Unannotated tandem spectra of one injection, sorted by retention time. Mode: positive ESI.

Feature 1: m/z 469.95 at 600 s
439.2151 (94), 439.2386 (85), 441.2120 (69), 441.2179 (73), 441.2238 (74), 443.1928 (90), 443.2047 (90), 443.2106 (75), 445.2255 (68), 448.2460 (69), 449.2571 (70), 451.2081 (79), 451.2201 (74), 453.1903 (83), 455.2008 (69), 455.2217 (70), 457.1857 (71), 457.2007 (80), 457.2127 (84), 457.2277 (100), 459.2321 (90), 459.2411 (82), 461.2257 (72), 463.2147 (68), 465.2321 (68), 467.2327 (78)

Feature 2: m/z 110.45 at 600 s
51.0212 (7), 53.0371 (4), 55.0151 (4), 55.0182 (3), 55.0526 (10), 57.0685 (3), 58.0633 (100), 59.0710 (26), 62.9276 (28), 64.9243 (6), 64.9266 (6), 65.0363 (11), 66.0318 (4), 67.0533 (9), 69.0416 (3), 69.0661 (3), 69.0696 (4), 77.0385 (20), 78.0422 (3), 79.0512 (10), 80.0491 (3), 81.0684 (6), 86.0924 (3), 91.0502 (13), 91.0529 (17), 93.0408 (6), 93.0435 (8), 93.0462 (5), 93.0678 (3), 95.0830 (3), 97.0630 (3), 103.0498 (3), 103.0527 (3), 103.9510 (3), 103.9553 (3), 105.0675 (4)

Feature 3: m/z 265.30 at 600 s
57.0685 (81), 58.0633 (68), 91.0515 (54), 93.0692 (62), 95.0830 (64), 104.0684 (58), 105.0675 (90), 105.0704 (86), 107.0830 (67), 119.0825 (98), 119.0855 (77), 131.0819 (94), 131.0851 (98), 133.0970 (63), 143.0823 (100), 145.0959 (80), 155.0798 (57), 155.0833 (62), 157.0985 (99), 159.0753 (64), 159.0789 (63), 159.1107 (80), 159.1178 (61), 161.0930 (66), 161.0966 (55), 169.0957 (65), 171.1115 (67), 171.1170 (84), 172.1064 (69), 172.1119 (79), 173.0949 (58), 183.1170 (57), 185.1285 (60), 197.1267 (54), 197.1326 (60), 213.0869 (58)

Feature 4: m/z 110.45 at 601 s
50.0135 (3), 51.0232 (11), 53.0341 (3), 53.0361 (4), 53.0392 (3), 55.0182 (5), 55.0526 (13), 56.9403 (3), 58.0644 (100), 59.0710 (30), 62.9277 (36), 64.9244 (8), 64.9278 (5), 65.0364 (12), 66.0308 (4), 66.0330 (4), 67.0522 (11), 69.0439 (4), 69.0684 (4), 70.0613 (3), 70.0648 (3), 77.0373 (21), 79.0513 (10), 81.0660 (5), 81.0685 (6), 89.0388 (3), 91.0529 (16), 93.0435 (9), 93.0517 (3), 103.0499 (3), 103.0556 (3), 103.9525 (4), 105.0647 (5), 105.0676 (4), 105.0719 (2), 108.0688 (3)

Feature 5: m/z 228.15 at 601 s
55.0526 (60), 55.0547 (35), 67.0522 (43), 77.0373 (46), 79.0525 (42), 81.0660 (37), 81.0685 (45), 91.0516 (80), 93.0679 (77), 95.0817 (38), 105.0676 (100), 107.0816 (45), 107.0845 (52), 115.0501 (36), 117.0675 (38), 119.0826 (85), 121.0638 (47), 128.0603 (59), 129.0663 (59), 131.0836 (64), 133.0987 (48), 133.1019 (59), 141.0661 (43), 141.0711 (33), 142.0750 (55), 142.0783 (35), 143.0840 (61), 145.0977 (56), 145.1011 (46), 155.0817 (44), 157.0968 (47), 159.1144 (44), 169.0976 (34), 171.1134 (35), 171.1171 (36), 183.1133 (33)

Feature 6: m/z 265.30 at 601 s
55.0516 (47), 57.0685 (69), 58.0622 (86), 58.0644 (85), 91.0543 (43), 104.0670 (59), 104.0699 (77), 104.0728 (55), 105.0676 (94), 107.0845 (53), 117.0690 (50), 119.0841 (100), 121.0623 (55), 129.0694 (47), 131.0852 (66), 133.0971 (46), 135.0770 (43), 135.0803 (43), 142.0750 (49), 143.0824 (83), 143.0857 (54), 145.0977 (60), 155.0799 (58), 157.1004 (77), 159.0772 (43), 159.1162 (61), 161.0914 (45), 169.0958 (54), 171.1153 (59), 172.1120 (90), 172.1175 (44), 173.0913 (50), 173.0950 (51), 173.1301 (43), 183.1133 (58), 199.1107 (47)

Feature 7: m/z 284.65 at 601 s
81.0660 (33), 93.0666 (31), 95.0803 (32), 95.0858 (31), 105.0676 (58), 109.0619 (31), 119.0795 (40), 119.0826 (38), 119.0856 (36), 121.0623 (32), 131.0836 (43), 133.0955 (38), 133.1003 (29), 135.0786 (33), 137.0945 (43), 143.0824 (37), 145.0961 (44), 147.1136 (30), 157.0968 (52), 159.0790 (33), 159.1162 (30), 161.1306 (32), 171.1134 (29), 175.1103 (42), 183.1133 (33), 185.1286 (43), 195.1157 (30), 197.1328 (44), 201.0407 (31), 201.0447 (38), 203.0661 (41), 225.1234 (76), 271.1629 (76), 271.1675 (100), 271.1791 (30), 279.0889 (35)

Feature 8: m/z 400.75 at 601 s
109.1001 (54), 135.0770 (67), 373.1617 (55), 373.1861 (82), 373.1942 (69), 373.2024 (68), 375.2010 (66), 375.2065 (65), 375.2119 (63), 377.1914 (71), 379.1706 (57), 381.1660 (55), 383.2133 (74), 383.2216 (56), 385.1614 (55), 385.1670 (63), 385.1973 (71), 385.2110 (57), 387.1808 (55), 387.1891 (58), 387.2112 (61), 387.2167 (63), 389.1860 (100), 389.1916 (89), 389.1971 (57), 391.2103 (55), 395.1853 (60), 395.2216 (59), 397.1944 (93), 397.2056 (56), 399.1693 (79), 399.2001 (57), 399.2085 (67), 399.2169 (61)

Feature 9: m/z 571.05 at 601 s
511.2707 (81), 513.2406 (79), 513.2692 (79), 515.2493 (77), 517.2269 (67), 517.2780 (67), 523.2175 (68), 523.2496 (71), 525.2811 (88), 527.2649 (87), 527.3132 (66), 529.2783 (66), 533.2776 (68), 535.2471 (70), 537.2399 (100), 539.2689 (68), 541.2560 (70), 541.2887 (68), 543.2272 (61), 543.2828 (64), 545.2446 (81), 545.2872 (73), 553.2623 (73), 557.2615 (73), 559.2417 (71), 561.2686 (75), 569.2587 (72)

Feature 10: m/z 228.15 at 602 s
55.0516 (51), 67.0522 (35), 77.0373 (44), 79.0525 (50), 81.0672 (48), 81.0698 (33), 91.0529 (69), 93.0679 (58), 95.0803 (32), 105.0676 (100), 107.0816 (42), 107.0845 (50), 115.0516 (39), 117.0645 (31), 117.0675 (50), 119.0826 (85), 121.0623 (34), 121.1009 (34), 128.0587 (46), 129.0647 (45), 129.0678 (49), 131.0836 (59), 133.0971 (50), 133.1003 (40), 141.0678 (43), 142.0733 (37), 142.0783 (42), 143.0807 (57), 143.0857 (52), 145.0994 (54), 155.0817 (49), 155.0852 (43), 157.1004 (56), 159.1144 (40), 165.0693 (33), 169.0994 (41)

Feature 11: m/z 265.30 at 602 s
55.0536 (47), 57.0674 (67), 57.0696 (62), 58.0633 (79), 104.0685 (70), 105.0647 (47), 105.0676 (70), 105.0705 (57), 107.0801 (44), 107.0845 (64), 119.0826 (70), 119.0856 (53), 121.0638 (46), 121.0994 (45), 131.0804 (55), 133.0987 (47), 133.1019 (41), 141.0678 (52), 143.0824 (64), 145.0977 (67), 145.1011 (66), 157.0933 (41), 157.0968 (60), 159.0772 (42), 159.1126 (59), 159.1162 (50), 169.0994 (41), 169.1031 (44), 171.1153 (49), 172.1083 (100), 172.1138 (95), 183.1133 (41), 199.1107 (42), 201.1224 (40), 215.1391 (61), 215.1432 (42)

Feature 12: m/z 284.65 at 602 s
81.0672 (52), 95.0803 (46), 95.0830 (46), 95.0858 (50), 105.0661 (58), 105.0705 (61), 107.0845 (62), 109.1001 (50), 119.0826 (77), 119.0872 (51), 121.0638 (44), 121.0994 (70), 135.0819 (44), 137.0912 (82), 137.0962 (47), 143.0824 (49), 143.0857 (47), 145.1011 (48), 147.1102 (66), 157.0951 (64), 157.0986 (55), 159.1144 (60), 169.1013 (52), 171.1116 (48), 183.1133 (53), 185.0924 (58), 185.1306 (51), 197.1288 (47), 201.0407 (47), 201.0467 (51), 203.0641 (46), 225.1234 (86), 271.1629 (100), 271.1699 (90), 271.1745 (54), 279.0889 (51)

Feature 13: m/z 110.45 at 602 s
51.0222 (9), 51.0242 (5), 53.0361 (4), 53.0392 (3), 55.0151 (2), 55.0182 (2), 55.0526 (14), 57.0324 (3), 58.0644 (100), 59.0678 (7), 59.0710 (27), 62.9277 (22), 64.9255 (6), 65.0364 (12), 65.0387 (12), 66.0319 (3), 66.0342 (3), 67.0522 (12), 69.0416 (4), 69.0684 (4), 70.0637 (2), 77.0373 (21), 78.0423 (2), 79.0525 (11), 80.9725 (2), 81.0672 (5), 91.0516 (13), 93.0435 (10), 95.0830 (2), 95.0858 (3), 103.0527 (3), 103.0556 (3), 103.9525 (3), 103.9554 (3), 105.0647 (4), 105.0676 (6)

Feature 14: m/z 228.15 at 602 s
55.0526 (43), 67.0511 (42), 67.0534 (39), 77.0373 (39), 79.0525 (48), 91.0516 (73), 91.0543 (65), 93.0652 (54), 93.0679 (54), 95.0830 (42), 105.0676 (100), 107.0830 (56), 117.0675 (44), 119.0826 (83), 121.0994 (38), 128.0587 (50), 129.0663 (50), 129.0694 (43), 131.0804 (47), 131.0836 (60), 131.0868 (38), 133.1003 (53), 141.0678 (41), 142.0750 (44), 143.0807 (60), 143.0841 (56), 145.0961 (58), 145.0994 (60), 155.0799 (44), 155.0852 (44), 156.0885 (40), 157.0968 (54), 157.1004 (56), 159.1162 (43), 169.0976 (39), 183.1133 (45)

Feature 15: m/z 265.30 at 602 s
57.0674 (52), 57.0696 (48), 58.0633 (89), 91.0503 (35), 91.0529 (35), 95.0830 (33), 104.0699 (96), 105.0661 (63), 105.0690 (43), 107.0830 (44), 119.0826 (56), 129.0663 (43), 131.0820 (54), 133.0971 (39), 135.0770 (33), 135.0803 (32), 143.0824 (34), 143.0857 (44), 145.0977 (59), 155.0852 (38), 157.0968 (55), 157.1004 (59), 159.0772 (37), 159.0807 (37), 159.1109 (46), 159.1162 (38), 169.0958 (42), 171.1024 (32), 171.1098 (43), 171.1134 (40), 172.1102 (100), 173.0932 (49), 187.1089 (32), 197.1288 (50), 215.1391 (37), 257.1528 (36)

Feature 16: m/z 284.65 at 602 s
81.0685 (74), 81.0723 (58), 93.0679 (54), 105.0661 (94), 105.0690 (63), 107.0801 (69), 107.0845 (53), 107.0874 (57), 109.0986 (55), 119.0826 (99), 121.0994 (64), 123.0770 (70), 129.0663 (52), 131.0820 (52), 133.0971 (71), 135.0803 (72), 137.0929 (95), 137.0962 (87), 145.0994 (100), 157.1004 (60), 159.0772 (56), 159.1162 (52), 159.1197 (54), 171.1153 (70), 173.0950 (55), 183.1133 (62), 185.0924 (52), 189.1229 (52), 193.0993 (79), 203.0641 (57), 203.0681 (53), 225.1234 (74), 225.1298 (51), 271.1606 (74), 271.1653 (81), 271.1699 (68)

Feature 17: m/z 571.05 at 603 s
513.2025 (75), 513.2470 (81), 513.2756 (81), 515.2685 (87), 515.3035 (62), 517.2397 (72), 519.2562 (62), 523.2754 (69), 525.2747 (65), 525.2908 (71), 527.2810 (78), 529.2266 (72), 529.2911 (63), 531.2566 (95), 539.2624 (78), 541.2365 (73), 541.2789 (80), 541.3051 (79), 543.2469 (88), 543.3090 (67), 545.2806 (100), 553.2623 (62), 555.2849 (83), 557.2682 (63), 559.2948 (64)

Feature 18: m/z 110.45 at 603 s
50.0135 (3), 51.0222 (10), 51.0242 (4), 53.0351 (3), 53.0382 (4), 55.0162 (4), 55.0526 (11), 56.0476 (4), 58.0644 (100), 59.0710 (29), 62.9277 (30), 64.9266 (9), 65.0375 (13), 66.0330 (3), 67.0511 (11), 67.0534 (13), 69.0416 (3), 69.0684 (4), 70.0613 (3), 77.0373 (23), 79.0525 (12), 80.0492 (3), 80.9712 (5), 81.0672 (5), 81.0698 (4), 91.0516 (15), 93.0408 (7), 93.0435 (7), 95.0830 (3), 102.0420 (3), 103.0513 (3), 103.9511 (3), 103.9539 (5), 105.0633 (3), 105.0676 (7), 105.0719 (3)

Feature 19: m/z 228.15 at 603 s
55.0526 (44), 67.0534 (31), 77.0385 (33), 79.0525 (49), 81.0672 (48), 83.0484 (31), 91.0529 (79), 93.0679 (61), 95.0858 (41), 105.0676 (100), 105.0719 (50), 107.0816 (48), 107.0845 (49), 115.0501 (31), 115.0531 (36), 117.0675 (54), 119.0826 (96), 121.0623 (38), 121.0994 (41), 128.0587 (51), 128.0619 (41), 129.0663 (51), 131.0852 (65), 133.1003 (51), 141.0678 (35), 142.0766 (58), 143.0824 (72), 145.1011 (60), 155.0817 (52), 155.0852 (41), 157.0986 (62), 159.0790 (33), 159.1144 (44), 169.1013 (35), 171.1153 (40), 183.1133 (31)

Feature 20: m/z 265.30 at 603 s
57.0685 (52), 58.0622 (73), 58.0644 (100), 93.0693 (32), 95.0803 (34), 104.0685 (73), 105.0633 (27), 105.0690 (65), 107.0801 (27), 107.0845 (34), 117.0660 (28), 119.0795 (60), 119.0826 (62), 121.0623 (28), 129.0694 (30), 131.0836 (49), 133.0971 (38), 133.1003 (50), 143.0841 (49), 145.1011 (46), 157.0933 (34), 157.1004 (46), 159.0807 (33), 159.1109 (39), 159.1144 (43), 169.0994 (49), 171.1134 (33), 172.1065 (80), 172.1102 (92), 173.0932 (31), 187.1051 (33), 195.1157 (28), 197.1288 (27), 201.1244 (29), 215.1391 (43), 215.1432 (40)

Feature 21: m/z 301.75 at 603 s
81.0660 (29), 81.0685 (41), 95.0817 (29), 105.0661 (29), 105.0705 (37), 107.0816 (43), 107.0860 (29), 109.0986 (33), 119.0841 (46), 121.0994 (29), 131.0820 (38), 133.1003 (30), 135.0770 (32), 145.0977 (32), 145.1028 (29), 157.0986 (38), 159.0790 (33), 159.1162 (30), 161.0914 (29), 161.0949 (36), 172.1102 (33), 175.1066 (30), 175.1122 (32), 183.1133 (40), 187.1147 (31), 193.1032 (37), 197.1288 (41), 241.1564 (32), 266.0851 (35), 266.0943 (37), 268.0535 (37), 294.2350 (100), 294.2398 (89), 294.2470 (40), 299.1629 (35), 299.1678 (30)

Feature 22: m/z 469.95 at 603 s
437.2142 (65), 438.2304 (66), 439.2095 (100), 441.2242 (68), 443.1961 (73), 443.2375 (67), 445.1992 (74), 445.2228 (81), 449.2217 (64), 451.1995 (71), 457.1800 (73), 457.2160 (69), 459.2053 (88), 459.2204 (87), 459.2384 (67), 461.2231 (74)

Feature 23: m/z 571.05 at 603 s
513.2438 (48), 515.2366 (60), 515.2876 (50), 517.2556 (65), 517.2908 (48), 519.2466 (53), 523.2625 (60), 525.2618 (55), 527.2423 (59), 529.2653 (54), 529.3073 (58), 531.2566 (100), 539.2787 (59), 541.2855 (65), 543.2731 (71), 545.2675 (58), 547.2920 (51), 553.2325 (48), 555.2750 (59), 557.2450 (50), 557.3046 (75), 561.2686 (49), 563.2958 (47)

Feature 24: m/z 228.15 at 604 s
55.0537 (44), 67.0534 (40), 77.0361 (41), 79.0513 (40), 79.0538 (33), 81.0660 (31), 81.0685 (32), 91.0516 (65), 93.0652 (35), 93.0679 (50), 95.0844 (34), 105.0676 (100), 107.0831 (53), 117.0660 (39), 117.0691 (39), 119.0841 (84), 121.0623 (35), 121.0994 (35), 128.0587 (48), 128.0619 (36), 129.0663 (46), 131.0836 (60), 133.0971 (43), 133.1020 (36), 141.0678 (32), 142.0716 (38), 142.0750 (47), 143.0807 (51), 145.0978 (73), 145.1012 (62), 147.1153 (36), 155.0817 (35), 157.0986 (49), 159.0808 (29), 159.1144 (36), 171.1135 (33)

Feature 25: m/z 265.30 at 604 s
57.0685 (55), 58.0644 (99), 93.0693 (49), 104.0671 (79), 104.0699 (61), 105.0662 (100), 105.0691 (88), 107.0845 (43), 109.0649 (44), 119.0826 (76), 131.0836 (72), 133.0955 (44), 133.1004 (47), 141.0678 (52), 143.0824 (57), 143.0874 (52), 145.0961 (69), 145.0995 (79), 157.0934 (55), 157.0969 (91), 157.1004 (82), 157.1039 (44), 159.0773 (49), 159.1144 (63), 169.1013 (47), 171.1116 (62), 171.1171 (45), 172.1102 (95), 172.1176 (53), 173.0932 (43), 183.1134 (54), 185.1306 (48), 197.1289 (47), 211.1101 (45), 215.1062 (43), 215.1412 (65)

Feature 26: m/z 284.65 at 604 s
81.0672 (57), 81.0698 (54), 91.0543 (47), 95.0858 (49), 105.0647 (50), 105.0676 (67), 107.0831 (58), 107.0860 (47), 119.0826 (78), 119.0857 (66), 121.0979 (71), 123.0786 (58), 131.0852 (59), 133.0971 (58), 135.0770 (59), 135.0803 (53), 137.0913 (87), 137.0946 (100), 143.0824 (80), 145.0978 (64), 145.1045 (70), 147.1136 (48), 157.0969 (68), 157.1004 (72), 159.0773 (52), 159.1109 (69), 159.1144 (56), 161.0950 (48), 169.0976 (49), 171.1116 (49), 181.0959 (61), 183.1153 (59), 201.0428 (47), 201.0468 (63), 271.1676 (75), 279.0796 (50)

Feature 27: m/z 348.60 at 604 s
81.0698 (67), 105.0691 (49), 107.0831 (63), 107.0860 (43), 109.0971 (56), 119.0811 (61), 119.0841 (75), 121.0994 (63), 133.0987 (100), 135.0803 (51), 145.1012 (56), 147.0796 (44), 157.0986 (51), 159.1127 (57), 161.0932 (45), 171.1153 (98), 173.0914 (48), 173.1283 (45), 187.1109 (50), 203.0982 (44), 213.1260 (45), 329.1749 (55), 331.1850 (56), 331.1901 (47), 333.1986 (56), 337.1436 (44), 337.1797 (56), 339.1545 (45), 339.1933 (50), 341.1663 (65), 341.1819 (61), 343.1866 (68), 343.1918 (48), 345.1685 (55), 345.1789 (62), 345.2024 (51)

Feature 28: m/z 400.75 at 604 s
105.0676 (58), 107.0816 (54), 157.0986 (63), 373.1998 (93), 375.2174 (54), 377.1942 (100), 377.2188 (55), 381.1990 (53), 383.1887 (59), 385.1974 (68), 387.1698 (57), 387.1836 (56), 389.1833 (55), 391.2187 (51), 395.1910 (60), 397.1917 (66), 399.1890 (59), 399.2114 (70)

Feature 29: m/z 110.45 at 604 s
51.0202 (8), 51.0222 (10), 53.0372 (6), 55.0162 (4), 55.0526 (15), 57.0325 (3), 58.0633 (100), 59.0656 (3), 59.0721 (26), 62.9277 (29), 62.9611 (3), 64.9255 (7), 64.9278 (5), 65.0364 (15), 66.0331 (3), 67.0534 (13), 69.0428 (4), 69.0685 (4), 70.0637 (3), 77.0373 (21), 79.0513 (14), 79.0575 (4), 80.0580 (3), 80.9712 (10), 81.0685 (4), 86.0950 (4), 89.0375 (3), 91.0516 (18), 91.0543 (19), 93.0408 (6), 93.0436 (6), 95.0831 (4), 103.0528 (3), 103.9540 (4), 105.0676 (9), 108.0644 (3)

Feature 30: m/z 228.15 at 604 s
55.0516 (45), 67.0545 (31), 69.0685 (29), 77.0348 (33), 77.0373 (37), 79.0525 (47), 81.0672 (50), 91.0529 (76), 93.0652 (37), 93.0679 (61), 93.0706 (49), 95.0831 (40), 105.0676 (100), 107.0816 (51), 107.0845 (50), 115.0516 (29), 117.0675 (46), 119.0811 (78), 121.0639 (29), 128.0603 (47), 129.0679 (47), 131.0836 (61), 133.0987 (41), 141.0678 (32), 141.0711 (33), 142.0767 (44), 143.0824 (62), 145.0978 (61), 145.1012 (59), 155.0835 (39), 156.0903 (32), 157.0986 (68), 159.0773 (51), 159.1127 (33), 169.0995 (36), 171.1153 (40)

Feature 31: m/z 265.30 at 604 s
57.0685 (66), 58.0633 (86), 91.0529 (55), 104.0671 (50), 104.0699 (52), 105.0676 (70), 105.0705 (62), 107.0845 (43), 117.0675 (48), 119.0841 (100), 119.0872 (49), 128.0587 (41), 129.0679 (47), 131.0820 (63), 131.0852 (46), 133.0987 (53), 143.0841 (64), 145.0978 (70), 145.1012 (76), 155.0800 (42), 156.0868 (44), 157.0969 (65), 157.1004 (48), 159.0826 (50), 159.1144 (54), 161.0914 (45), 161.0950 (42), 161.0985 (40), 169.0976 (54), 171.1153 (55), 172.1102 (51), 172.1139 (50), 173.0932 (51), 173.1283 (48), 215.1371 (60), 215.1412 (68)

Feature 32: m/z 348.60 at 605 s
105.0691 (61), 107.0831 (100), 107.0860 (64), 119.0826 (92), 119.0872 (63), 121.0979 (73), 133.0955 (71), 135.0803 (77), 145.0978 (63), 147.1170 (67), 159.0773 (63), 159.1127 (75), 159.1162 (61), 161.0932 (64), 169.1031 (64), 173.0951 (71), 185.0943 (67), 187.1090 (62), 197.1269 (81), 197.1308 (81), 197.1348 (87), 201.1224 (61), 203.1002 (69), 211.1468 (63), 285.1511 (68), 329.1800 (62), 331.1799 (82), 331.1901 (75), 333.2012 (62), 335.1900 (70), 337.1848 (63), 343.1892 (74), 345.1555 (68), 345.1607 (73), 345.1659 (66), 345.2076 (69)

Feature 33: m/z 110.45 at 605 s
50.0125 (3), 51.0212 (10), 53.0372 (6), 55.0162 (4), 55.0526 (11), 57.0303 (3), 58.0644 (100), 59.0710 (29), 62.9277 (30), 62.9589 (3), 62.9611 (4), 64.9255 (7), 65.0387 (12), 65.0421 (3), 66.0319 (3), 67.0511 (10), 69.0416 (3), 69.0685 (4), 70.0613 (3), 70.0660 (3), 77.0373 (23), 79.0538 (10), 80.9725 (15), 81.0672 (4), 86.0951 (4), 91.0530 (15), 91.0583 (4), 93.0408 (6), 93.0476 (4), 93.0652 (3), 95.0858 (3), 98.9824 (3), 103.0542 (3), 103.9525 (4), 105.0633 (3), 105.0691 (6)

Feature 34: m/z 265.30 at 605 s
57.0685 (57), 58.0633 (97), 58.0654 (58), 91.0503 (71), 95.0831 (59), 104.0699 (68), 105.0647 (80), 105.0676 (90), 117.0660 (70), 119.0780 (55), 119.0826 (94), 121.0979 (55), 123.0163 (54), 129.0663 (99), 131.0788 (54), 131.0852 (63), 133.1004 (90), 143.0807 (73), 143.0841 (93), 143.0874 (58), 145.0978 (85), 145.1028 (76), 155.0835 (68), 157.0969 (92), 157.1022 (100), 159.1109 (54), 159.1162 (85), 165.0694 (58), 169.0976 (67), 169.0995 (67), 171.1135 (90), 172.1084 (87), 195.1177 (54), 199.1464 (76), 215.1371 (60), 215.1433 (53)

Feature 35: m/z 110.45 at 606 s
50.0135 (2), 51.0222 (16), 53.0372 (5), 53.0392 (2), 55.0183 (2), 55.0537 (11), 58.0644 (100), 59.0710 (29), 62.9277 (24), 62.9589 (5), 62.9611 (5), 64.9255 (10), 65.0364 (13), 66.0319 (4), 67.0522 (11), 69.0428 (2), 69.0685 (4), 77.0373 (24), 79.0513 (9), 79.0538 (10), 80.9712 (15), 81.0660 (3), 86.0938 (3), 86.0964 (2), 91.0530 (20), 93.0422 (6), 93.0449 (6), 93.0679 (2), 95.0858 (4), 96.0795 (3), 98.9810 (3), 98.9838 (2), 103.0499 (3), 103.0528 (3), 103.9525 (4), 105.0691 (7)

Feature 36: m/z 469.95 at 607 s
439.2391 (56), 441.2155 (60), 443.1697 (57), 443.2288 (71), 445.2023 (56), 445.2497 (60), 447.2187 (53), 453.2267 (100), 455.2312 (54), 457.1802 (62), 457.2072 (69), 459.1935 (60), 459.2175 (58), 459.2596 (60), 467.1937 (60)

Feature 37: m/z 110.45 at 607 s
51.0202 (9), 51.0222 (10), 53.0351 (3), 53.0372 (5), 55.0162 (3), 55.0516 (15), 55.0537 (13), 55.0568 (5), 57.0314 (3), 58.0644 (100), 59.0721 (35), 62.9266 (29), 62.9622 (3), 64.9221 (3), 64.9244 (8), 65.0364 (14), 67.0534 (13), 69.0428 (3), 77.0373 (24), 79.0526 (12), 80.0467 (3), 80.9712 (11), 81.0673 (4), 81.0711 (4), 86.0951 (3), 91.0530 (21), 92.0564 (3), 93.0422 (6), 95.0831 (4), 96.0795 (3), 98.9810 (3), 103.0499 (3), 103.0528 (5), 103.9540 (4), 105.0648 (6), 105.0691 (6)

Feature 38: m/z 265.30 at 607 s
55.0526 (67), 81.0673 (48), 93.0666 (51), 95.0831 (53), 105.0662 (95), 105.0691 (77), 107.0831 (65), 109.1016 (55), 117.0660 (69), 117.0706 (58), 119.0842 (67), 121.0639 (82), 121.0979 (49), 128.0603 (52), 129.0679 (75), 131.0836 (65), 133.0955 (59), 133.0988 (59), 135.0770 (53), 143.0841 (100), 145.0961 (73), 145.0995 (81), 147.1136 (52), 149.0971 (52), 155.0817 (62), 156.0938 (51), 157.0969 (76), 157.1004 (95), 159.1127 (74), 161.0932 (53), 171.1153 (69), 175.1104 (49), 183.1153 (66), 187.1090 (59), 197.1289 (58), 259.1694 (76)

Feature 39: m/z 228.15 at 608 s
55.0516 (35), 55.0537 (38), 67.0534 (34), 77.0361 (45), 79.0513 (38), 79.0538 (39), 81.0685 (52), 91.0516 (82), 91.0543 (68), 93.0679 (49), 95.0831 (30), 105.0691 (100), 107.0831 (53), 109.0634 (30), 115.0501 (40), 117.0676 (36), 119.0826 (84), 121.0623 (42), 128.0603 (40), 129.0631 (31), 129.0663 (53), 131.0836 (71), 133.0955 (39), 133.0987 (42), 141.0661 (33), 141.0695 (39), 142.0733 (42), 143.0824 (54), 145.0978 (55), 147.0796 (33), 155.0835 (32), 155.0870 (31), 157.0986 (49), 159.1127 (38), 159.1162 (39), 169.0995 (31)

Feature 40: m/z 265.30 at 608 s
69.0685 (57), 81.0685 (53), 91.0530 (54), 93.0679 (51), 105.0676 (71), 105.0719 (48), 107.0816 (55), 107.0860 (53), 117.0691 (47), 119.0826 (77), 119.0857 (75), 123.0771 (47), 129.0663 (49), 129.0695 (52), 131.0868 (66), 133.0987 (66), 133.1020 (51), 143.0791 (53), 143.0841 (99), 145.0944 (57), 145.0995 (100), 147.1153 (49), 155.0817 (51), 157.0969 (81), 159.1127 (59), 159.1162 (65), 169.1013 (59), 171.1135 (63), 171.1190 (57), 173.0932 (57), 181.0997 (54), 187.1128 (51), 193.1013 (49), 195.1138 (48), 197.1269 (47), 261.1461 (46)

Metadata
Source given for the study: Water
Preparation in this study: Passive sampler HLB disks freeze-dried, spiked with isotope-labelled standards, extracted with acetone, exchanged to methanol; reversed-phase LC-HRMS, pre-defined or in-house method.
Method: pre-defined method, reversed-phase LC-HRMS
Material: river water passive sampler extract
Keywords: Network
MassIVE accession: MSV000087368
